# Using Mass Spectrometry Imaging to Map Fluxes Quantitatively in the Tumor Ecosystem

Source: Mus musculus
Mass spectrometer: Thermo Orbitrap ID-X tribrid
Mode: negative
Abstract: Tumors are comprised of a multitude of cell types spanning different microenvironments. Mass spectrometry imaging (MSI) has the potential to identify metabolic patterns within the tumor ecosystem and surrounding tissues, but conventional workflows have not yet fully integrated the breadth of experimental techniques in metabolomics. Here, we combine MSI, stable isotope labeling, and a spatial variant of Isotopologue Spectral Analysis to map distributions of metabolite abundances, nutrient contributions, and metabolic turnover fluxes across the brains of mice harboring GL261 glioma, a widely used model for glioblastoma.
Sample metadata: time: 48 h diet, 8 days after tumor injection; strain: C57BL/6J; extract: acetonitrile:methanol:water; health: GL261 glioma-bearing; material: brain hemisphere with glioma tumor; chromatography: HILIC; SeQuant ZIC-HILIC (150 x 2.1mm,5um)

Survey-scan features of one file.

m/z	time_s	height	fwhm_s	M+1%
346.055	404	2.8e4	9	-
343.021	404	2.0e4	9	-
73.029	404	1.7e4	9	-
304.045	404	1.3e4	9	-
766.102	404	1.3e4	12	24
77.970	404	6.0e3	20	-
254.698	404	5.5e3	11	-
116.046	404	4.5e3	5	-
189.040	404	3.9e3	7	-
92.025	404	2.8e3	59	-
217.083	404	2.4e3	9	-
187.025	404	1.9e3	11	-
99.009	406	2.5e4	7	-
74.024	406	1.8e4	9	-
495.045	406	1.7e4	7	-
133.014	406	1.6e4	7	-
163.024	406	1.4e4	7	-
212.963	406	1.1e4	9	-
118.021	406	8.8e3	9	-
129.019	406	7.6e3	16	-
498.080	406	4.4e3	11	-
80.975	406	3.4e3	20	-
409.076	406	3.3e3	7	-
80.965	406	3.2e3	20	-
93.035	406	2.2e3	16	-
207.051	407	2.5e4	12	7
214.044	407	1.8e4	9	-
386.063	407	1.8e4	9	-
194.906	407	1.5e4	9	-
95.980	407	1.5e4	18	-
112.986	407	1.2e4	20	-
75.009	407	9.0e3	18	-
173.009	407	8.5e3	13	-
87.009	407	7.7e3	23	-
248.984	407	7.2e3	9	-
152.996	407	6.6e3	11	-
205.035	407	6.4e3	12	-
148.033	407	6.2e3	7	-
326.961	407	6.1e3	7	-
92.022	407	5.0e3	14	-
219.051	407	4.6e3	11	-
99.926	407	4.5e3	9	-
115.040	407	3.5e3	11	-
111.020	407	3.5e3	12	-
179.056	407	3.3e3	11	-
233.030	407	3.1e3	7	-
397.115	407	3.0e3	9	-
87.004	407	2.6e3	12	-
235.954	407	2.6e3	7	-
345.011	407	2.5e3	9	-
144.975	407	2.4e3	19	-
456.069	407	2.2e3	7	-
247.049	407	2.0e3	14	-
229.083	407	1.9e3	9	-
116.047	409	1.9e4	7	-
116.929	409	1.7e4	14	-
128.035	409	1.5e4	16	-
134.017	409	1.5e4	5	-
538.087	409	1.3e4	7	-
126.905	409	1.1e4	20	-
444.068	409	1.1e4	7	-
429.106	409	1.0e4	7	-
175.025	409	9.9e3	12	-
300.049	409	9.0e3	14	-
323.020	409	8.4e3	9	-
236.031	409	8.2e3	9	-
140.012	409	7.1e3	7	-
172.958	409	6.7e3	18	-
85.030	409	6.7e3	11	-
154.947	409	6.6e3	19	-
401.006	409	4.8e3	9	-
401.026	409	4.1e3	7	-
233.078	409	3.8e3	7	-
112.040	409	3.8e3	7	-
99.020	409	3.6e3	9	-
191.020	409	3.5e3	11	-
135.030	409	3.4e3	12	-
388.014	409	2.9e3	11	-
230.023	409	2.7e3	14	-
203.067	409	2.2e3	14	-
307.080	409	2.0e3	25	-
211.002	411	2.3e4	9	-
93.001	411	2.1e4	30	-
274.105	411	1.8e4	9	-
166.015	411	1.2e4	9	-
253.050	411	8.3e3	9	-
157.123	411	6.1e3	20	-
149.034	411	6.0e3	11	-
174.088	411	5.4e3	7	-
235.046	411	5.0e3	13	-
103.039	411	4.7e3	11	-
307.115	411	4.4e3	13	-
440.156	411	4.1e3	9	-
270.968	411	3.9e3	7	-
178.051	411	3.8e3	11	-
100.986	411	3.8e3	11	-
237.125	411	3.5e3	12	-
246.968	411	3.3e3	9	-
493.028	411	2.9e3	7	-
328.981	411	2.8e3	7	-
